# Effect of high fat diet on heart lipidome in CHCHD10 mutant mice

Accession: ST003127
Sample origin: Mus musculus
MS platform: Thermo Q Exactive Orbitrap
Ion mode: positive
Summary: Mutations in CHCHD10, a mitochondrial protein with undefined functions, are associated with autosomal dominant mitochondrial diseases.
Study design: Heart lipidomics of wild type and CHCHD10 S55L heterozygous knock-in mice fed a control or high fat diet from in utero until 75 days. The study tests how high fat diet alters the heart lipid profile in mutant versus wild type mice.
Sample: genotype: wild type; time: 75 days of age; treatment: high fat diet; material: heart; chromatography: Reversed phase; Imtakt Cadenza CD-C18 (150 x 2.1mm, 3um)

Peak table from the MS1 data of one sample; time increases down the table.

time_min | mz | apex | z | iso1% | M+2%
20.38 | 792.6465 | 3.5e5 | - | - | -
20.38 | 836.5442 | 3.5e5 | - | - | -
20.38 | 718.5749 | 3.1e5 | - | - | -
20.40 | 916.6784 | 2.1e6 | 1 | 64 | 27
20.40 | 385.2732 | 4.5e5 | - | - | -
20.40 | 664.5727 | 4.5e5 | - | - | -
20.40 | 526.2926 | 3.8e5 | - | - | -
20.40 | 850.6304 | 3.2e5 | - | - | -
20.42 | 876.6829 | 3.0e6 | 1 | 66 | 16
20.42 | 311.2575 | 1.3e6 | 1 | 21 | -
20.42 | 742.5746 | 8.5e5 | 1 | 42 | -
20.42 | 905.7086 | 7.5e5 | 1 | 56 | -
20.42 | 881.7095 | 5.2e5 | 1 | 65 | -
20.42 | 759.5740 | 4.7e5 | - | - | -
20.44 | 821.6498 | 3.4e6 | - | - | -
20.44 | 627.5340 | 2.6e6 | 1 | 40 | 8
20.44 | 798.6362 | 2.6e6 | - | - | -
20.44 | 842.5444 | 2.2e6 | 1 | 59 | 20
20.44 | 818.5426 | 1.0e6 | 1 | 44 | 14
20.44 | 848.5534 | 1.0e6 | 1 | 64 | -
20.44 | 1197.7705 | 7.3e5 | 1 | 44 | -
20.44 | 612.5915 | 4.5e5 | - | - | -
20.44 | 872.6499 | 3.4e5 | - | - | -
20.44 | 512.3134 | 3.3e5 | - | - | -
20.46 | 770.6030 | 1.2e6 | 1 | 56 | -
20.46 | 682.5968 | 4.5e5 | 1 | 28 | -
20.46 | 797.6223 | 3.3e5 | - | - | -
20.48 | 712.5864 | 3.6e6 | 1 | 50 | -
20.48 | 672.5559 | 7.0e5 | - | - | -
20.48 | 733.5159 | 3.4e5 | - | - | -
20.50 | 604.5063 | 3.8e6 | 1 | 42 | 14
20.50 | 890.6625 | 2.7e6 | 1 | 58 | -
20.50 | 1132.0930 | 1.9e6 | 1 | 109 | 36
20.50 | 639.6378 | 7.2e5 | 1 | 64 | -
20.50 | 846.6402 | 5.1e5 | - | - | -
20.50 | 677.4654 | 3.4e5 | - | - | -
20.52 | 1154.0752 | 6.0e6 | 1 | 81 | 33
20.52 | 667.6702 | 2.6e6 | 1 | 48 | 14
20.52 | 653.6545 | 2.3e6 | 1 | 48 | 15
20.52 | 530.5298 | 2.0e6 | 1 | 47 | -
20.52 | 624.6031 | 1.2e6 | 1 | 63 | -
20.52 | 652.5863 | 1.1e6 | 1 | 38 | -
20.52 | 550.6277 | 1.0e6 | 1 | 34 | -
20.52 | 264.2680 | 6.9e5 | 1 | 16 | -
20.52 | 684.5778 | 4.2e5 | - | - | -
20.54 | 593.5135 | 3.9e6 | 1 | 47 | 12
20.54 | 717.5412 | 8.1e5 | 1 | 48 | -
20.54 | 656.5822 | 5.8e5 | 1 | 46 | -
20.54 | 804.6287 | 4.5e5 | - | - | -
20.56 | 822.6002 | 1.5e6 | 1 | 73 | -
20.56 | 263.2366 | 9.2e5 | - | - | -
20.56 | 738.5813 | 3.9e5 | - | - | -
20.58 | 664.5824 | 1.6e6 | - | - | -
20.58 | 962.7842 | 1.1e6 | 1 | 66 | -
20.58 | 972.7342 | 6.5e5 | 1 | 51 | -
20.58 | 692.6171 | 5.7e5 | - | - | -
20.58 | 809.6153 | 4.5e5 | - | - | -
20.58 | 700.4727 | 4.2e5 | - | - | -
20.58 | 994.7159 | 4.0e5 | 1 | 73 | -
20.58 | 799.5438 | 3.3e5 | - | - | -
20.60 | 1180.0908 | 1.7e6 | 1 | 84 | 38
20.60 | 726.4891 | 1.3e6 | 1 | 45 | -
20.60 | 665.5910 | 1.2e6 | 1 | 25 | -
20.60 | 829.6936 | 8.2e5 | - | - | -
20.60 | 553.3895 | 4.9e5 | - | - | -
20.60 | 693.6208 | 4.6e5 | - | - | -
20.60 | 790.5335 | 3.9e5 | - | - | -
20.60 | 661.9506 | 3.5e5 | - | - | -
20.62 | 826.6643 | 3.3e6 | 1 | 60 | -
20.62 | 678.6024 | 1.7e6 | 1 | 63 | -
20.62 | 618.5813 | 1.0e6 | 1 | 56 | -
20.62 | 808.6566 | 8.5e5 | - | - | -
20.62 | 709.4979 | 7.3e5 | 1 | 59 | -
20.62 | 703.4807 | 3.5e5 | - | - | -
20.64 | 624.2355 | 3.3e6 | 1 | 65 | 42
20.64 | 693.6856 | 1.4e6 | 1 | 47 | -
20.64 | 679.6706 | 1.4e6 | 1 | 43 | -
20.64 | 600.5706 | 9.0e5 | - | - | -
20.64 | 665.6538 | 4.3e5 | 1 | 55 | -
20.65 | 630.5217 | 2.9e6 | 1 | 36 | 21
20.65 | 744.6254 | 2.7e6 | 1 | 48 | 10
20.65 | 665.5108 | 2.5e6 | 1 | 40 | -
20.65 | 829.5893 | 1.4e6 | - | - | -
20.65 | 828.6895 | 1.3e6 | - | - | -
20.65 | 650.6178 | 7.9e5 | 1 | 41 | -
20.65 | 556.5449 | 6.5e5 | 1 | 41 | -
20.65 | 740.5917 | 5.9e5 | 1 | 54 | -
20.65 | 715.5868 | 5.0e5 | - | - | -
20.65 | 719.5438 | 4.9e5 | - | - | -
20.65 | 1184.1244 | 4.3e5 | 1 | 104 | -
20.65 | 849.5988 | 4.2e5 | - | - | -
20.65 | 682.4878 | 4.1e5 | - | - | -
20.65 | 720.5497 | 3.9e5 | - | - | -
20.65 | 1158.1081 | 3.8e5 | - | - | -
20.65 | 850.5683 | 3.5e5 | - | - | -
20.67 | 691.5261 | 3.0e6 | 1 | 49 | 13
20.67 | 968.6988 | 2.3e6 | 1 | 63 | 22
20.67 | 824.5537 | 6.5e5 | 1 | 52 | -
20.67 | 923.6080 | 5.3e5 | 1 | 50 | -
20.67 | 669.5415 | 5.0e5 | - | - | -
20.69 | 800.6491 | 5.1e6 | 1 | 50 | 10
20.69 | 946.7175 | 3.3e6 | 1 | 55 | 17
20.69 | 661.5589 | 2.9e6 | - | - | -
20.69 | 892.6774 | 2.1e6 | 1 | 56 | 21
20.69 | 854.6031 | 1.7e6 | 1 | 55 | -
20.69 | 707.5008 | 1.2e6 | 1 | 70 | -
20.69 | 726.5407 | 1.1e6 | 1 | 46 | -
20.69 | 920.6415 | 8.9e5 | 1 | 56 | -
20.69 | 644.5960 | 8.3e5 | 1 | 61 | -
20.69 | 776.5942 | 7.3e5 | 1 | 60 | -
20.69 | 818.5467 | 6.6e5 | - | - | -
20.69 | 684.5042 | 6.4e5 | - | - | -
20.69 | 822.6315 | 5.0e5 | - | - | -
20.69 | 928.7066 | 4.8e5 | - | - | -
20.69 | 666.5788 | 3.4e5 | - | - | -
20.71 | 746.6044 | 1.7e6 | - | - | -
20.71 | 626.5867 | 6.5e5 | 1 | 44 | -
20.71 | 874.6987 | 4.4e5 | - | - | -
20.71 | 698.5927 | 4.1e5 | 1 | 61 | -
20.75 | 851.6375 | 5.5e6 | 1 | 51 | 18
20.75 | 812.6127 | 4.1e6 | - | - | -
20.75 | 828.5862 | 3.0e6 | - | - | -
20.75 | 775.6688 | 1.5e6 | 1 | 49 | -
20.75 | 738.6011 | 1.2e6 | 1 | 62 | -
20.75 | 876.6821 | 1.1e6 | 1 | 55 | -
20.75 | 903.6533 | 6.7e5 | 1 | 62 | -
20.75 | 744.2054 | 4.0e5 | - | - | -
20.75 | 819.5475 | 3.2e5 | - | - | -
20.77 | 647.5012 | 5.3e5 | - | - | -
20.77 | 743.5552 | 3.0e5 | - | - | -
20.79 | 866.6609 | 3.7e6 | 1 | 62 | -
20.79 | 747.6080 | 1.0e6 | - | - | -
20.79 | 872.6340 | 6.1e5 | 1 | 52 | -
20.79 | 625.5166 | 5.9e5 | - | - | -
20.79 | 771.6467 | 5.9e5 | - | - | -
20.81 | 819.6934 | 3.5e6 | 1 | 40 | 15
20.81 | 642.5447 | 2.5e6 | 1 | 50 | -
20.81 | 1191.7787 | 1.9e6 | 1 | 72 | 37
20.81 | 647.6295 | 4.2e5 | - | - | -
20.81 | 363.2889 | 3.9e5 | - | - | -
20.83 | 604.5773 | 5.1e6 | - | - | -
20.83 | 787.6076 | 4.4e6 | - | - | -
20.83 | 385.2730 | 2.0e6 | 1 | 38 | -
20.83 | 645.5437 | 1.8e6 | 1 | 40 | 11
20.83 | 877.6394 | 1.1e6 | - | - | -
20.83 | 802.6777 | 1.0e6 | 1 | 60 | -
20.83 | 787.5281 | 8.6e5 | - | - | -
20.83 | 770.6428 | 6.8e5 | - | - | -
20.83 | 752.5935 | 5.5e5 | - | - | -
20.83 | 806.6406 | 4.9e5 | 2 | 139 | -
20.83 | 868.6086 | 3.5e5 | - | - | -
20.85 | 588.5568 | 3.8e6 | 1 | 42 | -
20.85 | 569.5401 | 1.7e6 | - | - | -
20.85 | 846.6195 | 1.6e6 | 1 | 44 | 33
20.85 | 668.5607 | 1.1e6 | 1 | 50 | -
20.85 | 674.5725 | 3.7e5 | - | - | -
20.87 | 626.5128 | 6.5e6 | 1 | 41 | 10
20.87 | 552.6074 | 3.4e6 | 1 | 45 | 10
20.87 | 839.6961 | 1.5e6 | 1 | 75 | -
20.87 | 609.5334 | 1.4e6 | - | - | -
20.87 | 810.1503 | 1.4e6 | - | - | -
20.87 | 1198.0869 | 1.1e6 | 1 | 64 | -
20.87 | 345.3265 | 1.0e6 | - | - | -
20.87 | 598.5407 | 8.4e5 | - | - | -
20.87 | 886.5856 | 5.3e5 | - | - | -
20.89 | 783.6090 | 4.8e6 | 1 | 22 | -
20.89 | 868.6767 | 3.6e6 | 1 | 67 | 20
20.89 | 732.5878 | 3.4e6 | 1 | 44 | -
20.89 | 918.7590 | 1.0e6 | - | - | -
20.89 | 706.5688 | 9.9e5 | 1 | 48 | -
20.89 | 769.6583 | 7.2e5 | - | - | -
20.89 | 845.7202 | 4.5e5 | - | - | -
20.89 | 633.6165 | 3.9e5 | - | - | -
20.89 | 814.1223 | 3.8e5 | - | - | -
20.89 | 1197.0866 | 3.3e5 | - | - | -
20.91 | 808.6192 | 3.2e6 | - | - | -
20.91 | 878.6384 | 6.1e5 | - | - | -
20.91 | 1165.7630 | 5.0e5 | 1 | 97 | -
20.91 | 871.6164 | 4.1e5 | - | - | -
20.91 | 734.5672 | 3.7e5 | - | - | -
20.93 | 732.6253 | 1.5e6 | 1 | 56 | -
20.93 | 996.7339 | 8.3e5 | 1 | 45 | -
20.93 | 818.6057 | 4.9e5 | - | - | -
20.93 | 762.6374 | 4.7e5 | 1 | 46 | -
20.93 | 823.1601 | 4.0e5 | - | - | -
20.93 | 1183.7952 | 3.2e5 | - | - | -
20.95 | 778.5718 | 3.5e6 | 1 | 54 | -
20.95 | 894.6269 | 1.7e6 | 1 | 41 | -
20.95 | 755.5779 | 4.3e5 | - | - | -
20.95 | 750.6225 | 3.4e5 | - | - | -
20.95 | 867.6068 | 3.1e5 | - | - | -
20.97 | 568.5660 | 2.4e6 | 1 | 41 | -
20.97 | 864.6454 | 9.0e5 | 1 | 58 | -
20.97 | 728.6035 | 3.3e5 | - | - | -
20.99 | 800.5532 | 5.6e5 | 1 | 53 | -
20.99 | 920.6410 | 4.9e5 | 1 | 54 | -
20.99 | 590.5463 | 4.3e5 | 1 | 58 | -
20.99 | 1182.7935 | 3.8e5 | - | - | -
20.99 | 996.3106 | 3.4e5 | 1 | 88 | 102
21.01 | 615.4954 | 1.4e6 | 1 | 41 | -
